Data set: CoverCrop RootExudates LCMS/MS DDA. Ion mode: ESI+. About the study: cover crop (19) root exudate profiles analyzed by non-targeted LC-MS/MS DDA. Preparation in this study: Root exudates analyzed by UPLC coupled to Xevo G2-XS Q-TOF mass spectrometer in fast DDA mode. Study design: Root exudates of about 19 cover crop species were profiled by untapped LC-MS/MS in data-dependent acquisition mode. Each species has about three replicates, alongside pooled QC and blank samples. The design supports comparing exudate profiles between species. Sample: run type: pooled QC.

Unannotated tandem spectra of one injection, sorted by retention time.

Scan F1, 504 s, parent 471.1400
149.025 (60)
189.056 (81)
207.065 (100)
297.041 (45)
298.041 (14)
355.082 (63)
356.092 (20)
414.127 (8)
430.197 (32)
453.252 (9)

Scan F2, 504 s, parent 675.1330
363.214 (45)
391.184 (45)
471.364 (52)
487.286 (100)
503.265 (70)
546.102 (48)
599.214 (45)
607.322 (79)
617.118 (74)
619.318 (55)

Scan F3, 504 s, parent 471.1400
149.021 (52)
149.029 (22)
189.051 (40)
189.062 (60)
207.065 (91)
247.099 (28)
265.098 (19)
297.039 (100)
339.084 (14)
355.082 (84)

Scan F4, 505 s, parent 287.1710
69.071 (21)
98.112 (21)
131.088 (21)
171.081 (71)
171.093 (20)
185.135 (36)
205.204 (18)
213.122 (30)
213.132 (100)
227.152 (20)

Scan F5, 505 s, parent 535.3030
124.077 (55)
239.068 (70)
256.169 (53)
340.238 (47)
382.959 (46)
403.262 (81)
473.267 (57)
478.172 (61)
479.349 (100)
494.267 (53)

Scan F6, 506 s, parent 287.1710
84.957 (12)
105.069 (13)
162.080 (21)
163.102 (15)
171.082 (100)
213.127 (26)
213.141 (15)
227.145 (18)
245.171 (14)
245.213 (18)

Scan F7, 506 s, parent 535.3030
248.060 (36)
249.120 (43)
342.165 (57)
359.153 (62)
386.714 (51)
405.036 (100)
410.146 (38)
427.822 (43)
454.270 (45)
471.312 (36)

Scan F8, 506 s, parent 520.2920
300.130 (71)
305.267 (64)
338.307 (87)
369.292 (100)
393.247 (78)
434.766 (96)
479.258 (75)
479.295 (71)
481.287 (76)
503.301 (91)

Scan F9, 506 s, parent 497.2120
110.034 (24)
123.043 (10)
210.086 (100)
211.090 (11)
309.135 (11)
311.145 (12)

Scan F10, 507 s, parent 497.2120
110.036 (25)
123.040 (6)
210.087 (100)
211.091 (8)
211.100 (9)
309.133 (9)
311.143 (7)
311.156 (7)

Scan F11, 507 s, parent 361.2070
105.040 (12)
152.106 (37)
180.103 (39)
181.108 (13)
199.073 (6)
209.054 (7)
262.180 (100)
265.260 (15)
303.097 (8)
342.206 (6)

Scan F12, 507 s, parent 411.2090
138.087 (100)
233.113 (53)
242.167 (77)
256.226 (47)
289.126 (63)
289.141 (85)
297.044 (48)
327.200 (68)
351.191 (54)
411.205 (56)

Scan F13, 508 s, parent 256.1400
131.087 (9)
184.121 (12)
186.089 (23)
186.098 (20)
200.108 (100)
201.112 (20)
214.125 (30)
214.137 (14)
215.134 (10)
226.125 (11)

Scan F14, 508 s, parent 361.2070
97.103 (20)
135.120 (19)
147.083 (12)
152.108 (49)
179.120 (23)
180.097 (27)
180.106 (39)
247.243 (13)
262.181 (100)
302.193 (15)

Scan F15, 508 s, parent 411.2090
116.112 (26)
149.025 (57)
161.971 (26)
182.035 (25)
207.126 (32)
227.040 (22)
289.133 (100)
330.162 (61)
349.259 (39)
372.179 (28)

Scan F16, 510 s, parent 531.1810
135.080 (20)
207.077 (5)
251.144 (5)
295.132 (12)
295.143 (8)
345.179 (27)
345.196 (21)
346.189 (8)
389.176 (100)
390.181 (30)

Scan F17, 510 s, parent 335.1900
81.068 (94)
107.088 (63)
109.105 (100)
159.084 (61)
165.136 (67)
173.126 (61)
179.101 (84)
181.046 (94)
202.914 (96)
207.905 (67)

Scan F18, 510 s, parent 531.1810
135.084 (13)
162.133 (6)
295.132 (17)
345.185 (42)
346.184 (7)
389.155 (8)
389.179 (100)
390.180 (28)
427.248 (7)
514.334 (8)

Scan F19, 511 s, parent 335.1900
133.113 (90)
152.146 (100)
198.121 (85)
222.157 (77)
233.129 (87)
252.043 (75)
254.178 (97)
275.226 (77)
290.223 (68)
335.193 (80)

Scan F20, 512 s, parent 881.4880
62.915 (2)
213.116 (3)
331.217 (2)
408.192 (2)
615.373 (3)
765.361 (2)
776.971 (2)
810.911 (3)
863.531 (3)
881.490 (100)

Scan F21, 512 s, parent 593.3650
138.124 (24)
235.134 (40)
324.242 (30)
462.385 (52)
495.877 (63)
529.342 (28)
553.268 (25)
575.273 (32)
579.399 (24)
593.361 (100)

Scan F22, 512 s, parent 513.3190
177.161 (41)
210.128 (42)
215.082 (69)
219.177 (50)
253.151 (47)
388.160 (42)
453.229 (56)
469.220 (47)
473.258 (100)
473.304 (65)

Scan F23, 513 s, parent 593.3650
199.225 (51)
247.105 (100)
307.223 (60)
319.130 (53)
361.164 (63)
414.316 (53)
423.204 (53)
483.375 (51)
528.320 (63)
530.280 (60)

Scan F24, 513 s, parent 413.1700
137.106 (100)
175.149 (55)
189.052 (56)
279.153 (61)
291.125 (100)
297.042 (70)
313.176 (59)
366.208 (56)
367.207 (92)
399.206 (64)

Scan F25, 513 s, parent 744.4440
89.062 (19)
121.072 (16)
133.081 (15)
133.089 (38)
177.114 (35)
223.115 (17)
401.238 (14)
504.314 (36)
505.313 (15)
744.455 (100)

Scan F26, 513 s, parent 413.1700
101.068 (48)
179.107 (64)
196.112 (53)
212.106 (66)
212.116 (100)
234.103 (79)
372.167 (92)
372.255 (56)
373.152 (56)
373.234 (52)

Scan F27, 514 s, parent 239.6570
88.076 (26)
102.091 (22)
116.107 (7)
200.201 (100)

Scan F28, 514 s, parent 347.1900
95.088 (60)
113.045 (39)
143.086 (47)
160.084 (100)
215.152 (30)
227.165 (30)
237.090 (31)
255.081 (36)
307.183 (52)
347.190 (46)

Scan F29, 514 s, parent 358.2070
219.173 (100)

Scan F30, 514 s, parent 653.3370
205.107 (67)
227.138 (63)
332.092 (65)
365.228 (100)
387.237 (70)
447.194 (62)
465.241 (65)
540.337 (88)
566.217 (70)
594.276 (55)

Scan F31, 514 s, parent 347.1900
170.112 (28)
188.112 (30)
223.117 (28)
241.115 (38)
248.131 (63)
289.188 (29)
307.150 (29)
307.170 (50)
307.178 (100)
316.212 (31)

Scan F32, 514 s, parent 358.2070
86.984 (4)
219.163 (15)
219.177 (100)
258.153 (7)

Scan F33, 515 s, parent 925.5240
133.095 (12)
239.145 (9)
277.145 (8)
548.326 (7)
551.732 (10)
584.645 (7)
633.979 (8)
683.289 (9)
793.405 (11)
925.532 (100)

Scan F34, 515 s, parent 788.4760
89.063 (11)
121.069 (14)
133.082 (24)
133.087 (59)
177.115 (38)
221.142 (16)
771.453 (31)
772.433 (11)
772.464 (23)
788.479 (100)

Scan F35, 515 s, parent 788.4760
133.081 (24)
133.088 (56)
175.100 (16)
177.113 (28)
269.164 (14)
270.157 (14)
771.461 (55)
772.449 (13)
772.476 (14)
788.482 (100)

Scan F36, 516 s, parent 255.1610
91.058 (25)
123.118 (26)
157.099 (31)
171.104 (34)
185.116 (100)
185.132 (52)
199.146 (67)
200.112 (33)
214.125 (61)
227.173 (28)

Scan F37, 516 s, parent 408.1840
147.122 (89)
175.023 (100)
187.153 (50)
257.155 (65)
267.173 (58)
281.142 (64)
287.135 (61)
302.161 (75)
367.154 (53)
368.204 (57)

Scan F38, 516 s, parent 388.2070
107.050 (10)
119.053 (7)
135.081 (100)
196.082 (12)
196.095 (14)
199.123 (7)
318.706 (9)
345.185 (68)
345.204 (14)
347.222 (13)

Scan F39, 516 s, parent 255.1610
170.094 (25)
170.103 (35)
172.115 (30)
184.113 (44)
185.118 (100)
185.131 (46)
186.089 (24)
200.106 (75)
241.184 (24)
255.162 (28)

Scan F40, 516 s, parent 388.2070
107.050 (10)
135.081 (100)
191.094 (5)
196.093 (16)
211.111 (5)
317.152 (5)
330.160 (4)
345.186 (61)
347.220 (7)

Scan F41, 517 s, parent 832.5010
89.058 (12)
121.065 (9)
133.088 (30)
133.097 (10)
177.113 (11)
219.132 (7)
815.472 (24)
816.470 (13)
816.508 (9)
832.509 (100)

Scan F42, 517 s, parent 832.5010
89.060 (13)
133.084 (30)
177.113 (24)
269.158 (14)
771.471 (14)
793.271 (15)
815.486 (26)
816.483 (17)
832.490 (42)
832.512 (100)

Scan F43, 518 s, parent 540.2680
225.156 (47)
247.121 (49)
312.867 (61)
330.190 (57)
367.136 (71)
371.145 (44)
381.309 (73)
409.330 (60)
499.238 (100)
511.220 (60)

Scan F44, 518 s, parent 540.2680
216.078 (100)
328.121 (74)
342.155 (70)
396.094 (74)
450.202 (93)
457.297 (67)
482.199 (69)
511.328 (96)
516.251 (63)
531.240 (65)

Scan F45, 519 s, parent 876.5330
89.060 (12)
133.090 (28)
223.152 (10)
269.148 (10)
298.187 (14)
343.120 (18)
475.382 (12)
859.509 (24)
860.519 (28)
876.529 (100)

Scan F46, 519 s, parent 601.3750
187.090 (55)
259.132 (56)
261.191 (45)
279.148 (48)
323.125 (100)
388.134 (90)
401.736 (48)
452.717 (53)
494.217 (69)
584.255 (84)

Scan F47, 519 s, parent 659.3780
267.065 (11)
337.290 (8)
343.130 (100)
344.140 (16)
413.137 (8)
434.680 (14)
445.927 (9)
477.258 (8)
488.143 (9)
619.371 (9)

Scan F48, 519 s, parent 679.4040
172.079 (54)
291.211 (49)
339.254 (47)
343.135 (54)
359.111 (47)
359.127 (66)
360.106 (49)
581.196 (100)
600.117 (55)
633.306 (45)

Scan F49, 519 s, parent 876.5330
133.089 (20)
341.197 (7)
365.994 (8)
387.241 (6)
694.752 (10)
762.280 (6)
859.496 (9)
859.525 (24)
860.504 (10)
876.533 (100)

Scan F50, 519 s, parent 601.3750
166.093 (47)
207.070 (38)
244.036 (33)
323.132 (100)
430.209 (34)
446.320 (40)
452.740 (35)
480.270 (42)
509.448 (33)
584.328 (42)

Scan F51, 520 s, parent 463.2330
93.072 (69)
105.078 (83)
121.070 (100)
266.904 (59)
305.144 (48)
343.135 (68)
382.179 (96)
419.286 (56)
420.215 (60)
423.207 (57)

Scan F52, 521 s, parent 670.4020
152.106 (39)
227.136 (22)
238.193 (22)
252.197 (100)
382.219 (23)
482.313 (47)
496.314 (29)
496.338 (30)
652.401 (30)
670.408 (76)

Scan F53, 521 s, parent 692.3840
151.124 (74)
217.105 (51)
225.162 (100)
431.236 (72)
467.320 (66)
473.105 (49)
510.261 (62)
595.339 (49)
631.182 (51)
651.333 (59)

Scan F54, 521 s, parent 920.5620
353.226 (14)
712.406 (13)
839.858 (16)
868.259 (17)
892.320 (12)
903.401 (12)
903.490 (17)
903.548 (17)
904.540 (41)
920.557 (100)

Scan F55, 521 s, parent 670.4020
170.117 (31)
252.200 (100)
401.216 (25)
464.305 (25)
482.306 (45)
482.326 (23)
483.330 (24)
497.338 (21)
528.786 (25)
652.413 (35)

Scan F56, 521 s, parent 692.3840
253.146 (50)
363.168 (59)
411.318 (44)
511.224 (47)
518.319 (55)
527.194 (52)
605.581 (44)
652.731 (65)
665.347 (100)
672.371 (70)

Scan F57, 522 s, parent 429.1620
171.121 (33)
245.150 (59)
245.159 (50)
273.144 (63)
273.161 (33)
304.194 (31)
305.170 (52)
305.185 (100)
305.241 (44)
356.177 (31)

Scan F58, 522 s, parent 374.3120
105.070 (25)
106.076 (13)
133.065 (39)
133.070 (17)
240.260 (27)
240.272 (100)
241.124 (13)
241.273 (11)
328.237 (10)
335.191 (7)

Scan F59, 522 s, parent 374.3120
105.031 (9)
105.073 (12)
133.064 (100)
133.103 (10)
206.098 (15)
208.121 (15)
240.270 (49)
241.138 (11)
268.184 (11)
268.310 (20)

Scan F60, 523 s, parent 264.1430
149.028 (30)
195.038 (13)
208.076 (16)
208.111 (14)
221.118 (41)
222.139 (15)
233.057 (12)
233.143 (11)
235.141 (100)
236.154 (10)
